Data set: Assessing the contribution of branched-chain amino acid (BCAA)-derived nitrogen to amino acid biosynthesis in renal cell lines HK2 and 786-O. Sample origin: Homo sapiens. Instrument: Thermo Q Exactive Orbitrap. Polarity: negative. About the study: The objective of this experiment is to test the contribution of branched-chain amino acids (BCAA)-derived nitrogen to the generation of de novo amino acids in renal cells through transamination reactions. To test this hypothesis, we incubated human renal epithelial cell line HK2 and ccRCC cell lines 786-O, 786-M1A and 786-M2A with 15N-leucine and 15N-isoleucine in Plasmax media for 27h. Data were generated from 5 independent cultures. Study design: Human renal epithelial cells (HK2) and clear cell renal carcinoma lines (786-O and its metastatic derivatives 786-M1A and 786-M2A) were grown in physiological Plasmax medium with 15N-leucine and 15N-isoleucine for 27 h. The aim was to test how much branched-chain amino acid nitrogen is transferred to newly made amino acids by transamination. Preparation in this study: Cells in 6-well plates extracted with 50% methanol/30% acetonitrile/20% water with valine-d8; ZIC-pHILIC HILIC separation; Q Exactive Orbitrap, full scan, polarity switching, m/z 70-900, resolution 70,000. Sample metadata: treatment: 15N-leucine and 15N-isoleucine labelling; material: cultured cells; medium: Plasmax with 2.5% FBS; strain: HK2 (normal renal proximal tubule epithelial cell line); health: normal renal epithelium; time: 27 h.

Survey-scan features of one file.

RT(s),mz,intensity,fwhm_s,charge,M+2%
709,232.924,1.7e6,10,-,-
709,116.928,1.7e6,13,-,-
713,333.058,9.9e6,10,1,2
714,115.076,1.4e6,10,-,-
715,134.017,5.2e6,5,-,-
715,93.034,2.1e6,70,1,-
715,157.123,1.1e6,19,-,-
715,89.024,9.4e5,5,-,-
717,143.107,1.1e6,69,-,-
718,140.011,2.9e6,5,-,-
719,133.014,2.0e8,7,1,1
719,100.985,1.8e6,14,-,-
720,89.024,1.2e6,9,-,-
720,87.045,1.1e6,33,-,-
720,289.017,9.4e5,4,-,-
722,133.014,2.3e8,13,1,1
722,115.003,1.8e7,11,1,1
722,91.022,1.3e6,19,-,-
722,78.959,9.3e5,4,-,-
723,140.011,4.4e6,11,1,-
723,275.021,1.7e6,6,1,-
723,101.060,1.4e6,16,-,-
723,331.947,8.9e5,5,-,-
727,230.990,1.4e6,13,1,-
728,96.960,7.2e6,8,-,-
728,221.059,1.5e6,13,1,-
728,426.021,1.5e6,31,-,-
729,78.959,8.8e6,10,-,-
729,100.985,1.4e6,15,-,-
732,194.936,2.0e6,10,-,-
733,96.969,1.2e8,13,1,1
734,78.959,9.8e6,19,-,-
734,157.123,1.0e6,30,1,-
736,176.935,3.6e7,31,1,-
736,292.922,1.7e7,34,1,3
736,216.928,3.8e6,30,-,-
736,414.845,2.4e6,20,1,-
736,314.904,2.0e6,31,-,-
736,158.925,1.7e6,30,-,-
736,236.902,1.4e6,23,-,-
736,118.951,1.2e6,14,-,-
736,136.962,8.8e5,49,-,-
736,152.926,8.8e5,67,-,-
737,194.946,7.2e7,30,1,2
737,254.912,5.6e6,29,-,-
737,334.879,2.5e6,20,-,-
737,512.821,2.4e6,25,1,5
737,445.052,1.2e6,10,1,-
737,314.879,9.5e5,35,-,-
738,96.969,1.2e8,19,1,1
738,174.946,6.0e6,36,-,-
738,390.899,2.0e6,34,-,-
738,412.881,1.6e6,36,-,-
739,118.951,1.3e6,9,-,-
739,168.990,1.2e6,6,-,-
742,91.022,1.2e6,13,-,-
743,96.960,8.6e6,4,-,-
743,93.034,2.1e6,18,-,-
743,101.060,1.5e6,10,-,-
744,168.990,1.6e6,7,-,-
748,565.046,1.0e7,11,1,7
748,78.959,7.6e6,9,-,-
753,101.060,1.3e6,16,-,-
754,115.076,1.5e6,312,-,-
756,100.985,1.5e6,19,-,-
757,91.022,1.2e6,13,-,-
758,96.969,6.9e7,9,-,-
759,96.960,1.7e7,14,-,-
759,78.959,5.7e6,18,-,-
763,100.985,1.5e6,9,-,-
766,194.936,4.9e6,53,-,-
766,118.951,8.7e5,11,-,-
767,96.969,5.2e7,19,-,-
767,101.060,1.3e6,6,-,-
768,96.960,1.9e7,6,-,-
771,196.894,1.7e7,59,-,-
771,303.082,8.8e6,10,1,2
771,401.059,4.2e6,10,-,-
771,304.079,2.0e6,10,1,-
771,178.883,1.9e6,57,-,-
771,197.894,1.8e6,57,-,-
771,401.049,1.6e6,10,-,-
771,285.072,1.4e6,10,1,-
771,91.022,1.3e6,19,-,-
771,402.056,1.0e6,10,1,-
771,194.900,8.9e5,54,-,-
776,143.107,9.9e5,61,-,-
782,184.985,2.4e6,29,-,-
782,87.045,1.1e6,54,-,-
783,96.960,1.9e7,18,-,-
787,96.969,2.8e7,19,-,-
787,100.985,1.8e6,11,-,-
789,129.019,1.5e6,8,-,-
789,91.022,1.3e6,15,-,-
789,101.060,1.3e6,14,-,-
789,98.956,1.1e6,30,-,-
790,96.960,2.1e7,9,-,-
791,173.008,3.8e6,13,1,1
791,93.034,2.0e6,47,-,-
795,166.974,2.0e6,11,1,-
797,505.987,4.7e6,43,1,5
797,91.022,1.2e6,16,-,-
802,274.871,1.2e6,31,-,-
805,96.969,1.8e7,13,-,-
805,133.014,1.0e6,6,-,-
809,91.022,1.1e6,11,-,-
810,96.960,1.7e6,10,-,-
811,157.123,9.5e5,26,-,-
812,101.060,1.3e6,28,-,-
819,191.019,6.8e7,28,1,1
819,111.008,3.6e6,28,1,-
821,100.985,1.9e6,14,-,-
821,87.045,1.1e6,11,-,-
826,78.959,9.1e5,5,-,-
827,96.969,1.1e7,5,-,-
830,78.959,9.8e5,16,-,-
833,101.060,1.2e6,14,-,-
834,153.066,1.8e6,11,1,-
834,133.014,9.8e5,23,-,-
834,143.107,9.0e5,13,-,-
836,157.123,9.3e5,8,-,-
839,482.960,1.2e6,37,-,-
841,172.957,9.2e5,19,-,-
845,87.045,1.0e6,203,-,-
848,157.123,9.3e5,12,-,-
849,143.107,9.1e5,17,-,-
850,90.971,2.0e6,76,-,-
855,101.060,1.2e6,41,-,-
857,94.980,5.4e6,10,1,4
858,157.123,9.1e5,8,-,-
872,96.969,5.9e6,22,-,-
874,94.980,5.6e6,38,1,-
879,90.971,2.3e6,9,-,-
880,194.905,8.2e6,129,-,-
880,116.928,2.8e6,123,-,-
880,272.882,1.6e6,78,-,-
880,195.905,1.3e6,113,-,-
880,91.022,1.2e6,204,-,-
881,320.061,7.5e6,10,1,2
881,302.051,1.6e6,10,1,-
881,321.058,9.2e5,10,1,-
883,93.034,1.9e6,252,-,-
883,101.060,1.2e6,21,-,-
884,157.123,9.4e5,30,-,-
884,143.107,9.0e5,30,-,-
891,96.969,4.7e6,13,-,-
892,90.971,2.3e6,7,-,-
892,157.123,8.8e5,21,-,-
897,90.971,2.3e6,8,-,-
903,101.060,1.2e6,5,-,-
915,172.957,2.7e6,182,-,-
915,145.098,9.7e5,16,1,-
916,94.980,5.7e6,32,-,-
916,96.969,3.8e6,17,-,-
920,94.980,5.7e6,11,-,-
924,143.107,9.2e5,275,-,-
925,90.971,2.6e6,32,-,-
928,157.123,9.4e5,24,-,-
933,96.969,3.2e6,104,-,-
938,101.060,1.2e6,43,-,-
938,157.123,8.8e5,17,-,-
942,90.971,2.7e6,25,-,-
956,90.971,2.8e6,18,-,-
959,101.060,1.2e6,43,-,-
971,116.928,2.0e6,48,-,-
972,94.980,5.6e6,26,-,-
975,90.971,2.8e6,8,-,-
985,94.980,5.7e6,14,-,-
989,90.971,2.8e6,17,-,-
995,100.985,2.8e6,167,-,-
998,94.980,5.4e6,11,-,-
1002,100.985,3.2e6,7,-,-
1003,101.060,1.2e6,18,-,-
1003,146.965,8.9e5,36,-,-
1008,100.985,3.2e6,6,-,-
1009,94.980,5.4e6,21,-,-
1009,116.928,1.8e6,21,-,-
1016,101.060,1.2e6,10,-,-
1018,100.985,3.8e6,10,-,-
1022,157.123,8.9e5,105,-,-
1024,90.971,3.0e6,41,-,-
1025,101.060,1.2e6,60,-,-
1026,94.980,5.5e6,12,-,-
1029,100.985,4.6e6,10,-,-
1030,116.928,1.6e6,10,-,-
1035,162.959,2.7e6,5,-,-
1036,100.985,2.2e7,6,-,-
1036,144.975,4.1e6,6,-,-
1038,80.011,2.5e6,5,-,-
1039,156.942,1.8e6,15,-,-
1039,96.988,1.2e6,4,-,-
1040,222.914,1.4e6,16,-,-
1040,105.936,9.9e5,10,-,-
1042,262.906,9.1e5,30,-,-
1043,328.878,8.7e5,27,-,-
1044,162.959,1.1e8,6,-,-
1044,166.957,3.2e7,8,-,-
1044,91.022,1.2e6,37,-,-
1045,96.988,3.6e6,8,-,-
1048,145.983,1.6e6,22,-,-
1048,150.962,1.0e6,22,-,-
1048,397.859,8.8e5,19,-,-
1049,100.985,7.1e7,13,1,-
1049,401.368,4.3e6,13,-,-
1049,652.787,3.5e6,14,1,95
1049,453.849,3.4e6,11,1,-
1049,256.926,3.3e6,19,-,-
1049,590.813,2.3e6,14,1,-
1049,168.972,1.3e6,23,-,-
1049,613.297,1.3e6,11,-,-
1049,601.804,1.2e6,10,-,-
1050,228.931,1.6e8,20,1,2
1050,162.959,1.4e8,11,1,1
1050,400.866,1.3e8,15,1,2
1050,334.895,1.1e8,16,1,2
1050,294.902,8.5e7,18,1,2
1050,188.938,6.9e7,22,-,-
1050,122.967,4.5e7,25,1,-
1050,166.957,4.4e7,9,1,1
1050,184.967,4.4e7,25,1,2
1050,440.859,4.2e7,16,1,3
1050,347.885,3.7e7,14,1,-
1050,268.923,3.5e7,18,1,2
1050,367.881,3.3e7,14,1,-
1050,506.830,3.1e7,14,1,2
1050,612.795,3.1e7,14,1,3
1050,206.949,3.0e7,20,1,2
1050,312.913,2.7e7,19,1,2
1050,140.978,1.7e7,25,-,-
1050,272.921,1.6e7,20,-,-
1050,718.759,9.0e6,13,1,-
1050,559.812,7.1e6,11,1,-
1050,665.777,6.9e6,10,1,-
1050,277.924,5.5e6,16,-,-
1050,632.790,5.1e6,11,-,-
1050,685.772,4.6e6,13,1,-
1050,96.988,4.5e6,18,-,-
1050,202.952,4.3e6,20,-,-
1050,348.386,3.6e6,14,2,-
1050,314.899,3.0e6,14,-,-
1050,270.941,3.0e6,18,-,-
1050,579.808,2.9e6,13,1,-
1050,296.918,2.7e6,18,-,-
1050,204.970,2.6e6,20,-,-
1050,362.890,2.5e6,16,-,-
1050,310.934,2.5e6,16,-,-
1050,376.905,2.1e6,14,-,-
1050,416.898,2.0e6,15,-,-
1050,389.876,1.7e6,14,-,-
1050,402.882,1.7e6,16,-,-
1050,468.854,1.3e6,15,-,-
1050,696.777,1.2e6,10,-,-
1050,482.869,1.1e6,14,-,-
1050,237.931,1.0e6,15,-,-
1050,182.988,9.9e5,24,-,-
1050,719.260,9.2e5,15,2,-
1050,303.908,9.1e5,13,-,-
1052,144.975,2.2e7,23,-,-
1052,546.823,1.4e7,15,1,4
1052,484.849,9.8e6,16,1,-
1052,171.960,4.8e6,20,-,-
1052,378.885,4.3e6,16,-,-
1052,356.903,3.4e6,18,-,-
1052,343.895,3.1e6,16,1,-
1052,368.382,3.0e6,11,2,-
1052,738.755,2.5e6,10,-,-
1052,666.278,1.1e6,11,2,-
1052,643.795,1.0e6,9,-,-
1052,295.404,9.9e5,13,-,-
1052,250.939,9.7e5,23,-,-
1052,84.990,9.6e5,23,-,-
1053,100.985,7.1e7,14,1,-
1053,80.011,6.4e6,27,-,-
1053,94.980,3.7e6,10,-,-
1053,190.954,3.0e6,23,-,-
1053,246.941,2.9e6,20,-,-
1053,449.859,1.6e6,14,-,-
1053,526.825,1.3e6,13,-,-
1053,489.852,1.2e6,13,-,-
1053,560.314,1.0e6,13,2,-
1054,620.782,2.5e6,10,1,-
1054,189.942,1.7e6,22,-,-
1054,640.777,1.6e6,9,1,-
1054,124.001,1.3e6,27,-,-
1055,116.959,2.5e6,5,-,-
1055,567.800,1.6e6,10,-,-
1055,139.975,1.5e6,5,-,-
1055,726.746,1.4e6,8,-,-
1055,228.921,1.2e6,9,-,-
1057,408.854,8.8e6,10,1,-
1057,375.868,6.0e6,10,1,-
1057,734.733,2.8e6,10,1,10
1057,673.764,1.8e6,9,-,-
1057,461.836,1.4e6,9,-,-
1057,693.759,1.2e6,8,-,-
1057,95.985,1.1e6,5,-,-
1057,662.771,8.7e5,11,-,-
1058,628.769,7.1e6,12,1,9
1058,355.872,6.6e6,10,1,-
1058,562.797,4.4e6,12,1,11
1058,668.761,1.2e6,12,-,-
1058,409.355,1.0e6,9,-,-
1058,606.787,9.9e5,10,-,-
1058,681.751,9.7e5,6,1,-
1059,522.804,8.7e6,13,1,7
1059,160.949,4.6e6,6,-,-
1059,500.823,3.3e6,14,1,10
1059,575.786,9.2e5,9,-,-
1060,416.841,2.6e7,13,1,6
1060,350.869,2.2e7,14,1,5
1060,456.833,9.6e6,14,1,7
1060,363.859,2.4e6,10,1,-
1060,328.887,1.8e6,15,-,-
1060,394.859,1.8e6,14,-,-
1060,372.877,1.3e6,14,-,-
1060,359.869,9.5e5,13,-,-
1060,293.898,9.3e5,13,-,-
1060,266.913,8.8e5,17,-,-
1062,310.877,2.8e7,14,1,6
1062,538.778,3.3e6,12,1,14
1062,644.743,2.5e6,12,1,18
1062,516.797,2.2e6,10,-,-
1062,578.771,2.0e6,12,-,-
1062,383.855,1.7e6,12,1,-
1062,284.897,1.5e6,14,-,-
1063,244.905,3.3e7,17,1,8
1063,178.933,1.5e7,17,1,7
1063,432.814,7.6e6,13,1,14
1063,288.895,4.7e6,16,1,7
1063,472.807,3.4e6,13,-,-
1063,222.923,1.7e6,17,-,-
1063,424.828,1.5e6,10,1,-
1063,410.834,9.7e5,14,-,-
1064,204.912,3.1e7,17,1,8
1064,366.843,7.0e6,12,1,13
1064,138.941,6.9e6,19,-,-
1064,139.975,4.5e6,9,-,-
1064,554.752,1.5e6,9,-,-
1064,488.781,1.1e6,10,-,-
1066,182.930,1.0e7,19,1,8
1066,326.850,8.3e6,13,1,14
1066,260.879,8.0e6,16,1,14
1066,160.949,6.3e6,17,1,-
1066,200.941,5.5e6,19,-,-
1066,94.980,3.2e6,13,-,-
1066,448.788,1.9e6,12,-,-
1066,382.817,1.5e6,13,-,-
1067,116.959,1.3e7,21,1,8
1067,220.886,8.2e6,16,1,16
1067,95.985,3.0e6,19,-,-
1067,156.951,1.8e6,19,-,-
1067,304.868,1.8e6,16,-,-
1067,342.824,1.6e6,12,-,-
1068,139.975,4.6e6,15,-,-
1068,198.904,1.1e6,15,-,-
1072,118.957,9.4e5,10,-,-
1075,91.022,1.2e6,4,-,-
1076,100.985,2.6e7,15,-,-
1076,80.011,2.0e6,27,-,-
1079,87.045,1.0e6,10,-,-
1082,101.060,1.3e6,18,-,-
1091,156.942,1.7e6,37,-,-
1098,96.969,1.1e6,17,-,-
1102,87.045,9.7e5,221,-,-
1107,94.993,1.2e6,32,-,-
1108,101.060,1.2e6,20,-,-
1109,116.928,1.2e6,17,-,-
1109,96.969,1.2e6,19,-,-
1111,90.971,2.9e6,17,-,-
1111,157.123,8.9e5,97,-,-
1115,94.980,4.8e6,8,-,-
1117,94.980,5.0e6,54,-,-
1125,94.993,1.3e6,18,-,-
1125,156.942,1.2e6,14,-,-
1126,101.060,1.1e6,19,-,-
1131,94.980,4.9e6,12,-,-
1133,94.993,1.3e6,9,-,-
1143,94.993,1.5e6,13,-,-
1148,100.985,1.0e7,18,-,-
1148,194.905,4.8e6,68,-,-
1148,116.928,4.5e6,5,-,-
1148,94.980,4.2e6,5,-,-
1148,184.967,3.3e6,5,1,-
1148,162.959,1.8e6,5,-,-
1148,122.967,1.8e6,5,-,-
1148,188.939,1.3e6,5,-,-
1148,156.942,1.3e6,13,-,-
1148,140.978,1.3e6,5,-,-
1148,96.969,1.2e6,30,-,-
1148,116.959,1.0e6,4,-,-
1148,103.999,9.8e5,5,-,-
1151,90.971,3.3e6,7,-,-
1152,94.980,4.9e6,6,-,-
1152,94.993,1.5e6,6,-,-
1156,94.980,4.8e6,12,-,-
1164,94.993,1.6e6,10,-,-
1165,100.985,3.8e6,13,-,-
1166,157.123,8.7e5,22,-,-
1173,94.993,1.6e6,5,-,-
1173,101.060,1.1e6,19,-,-
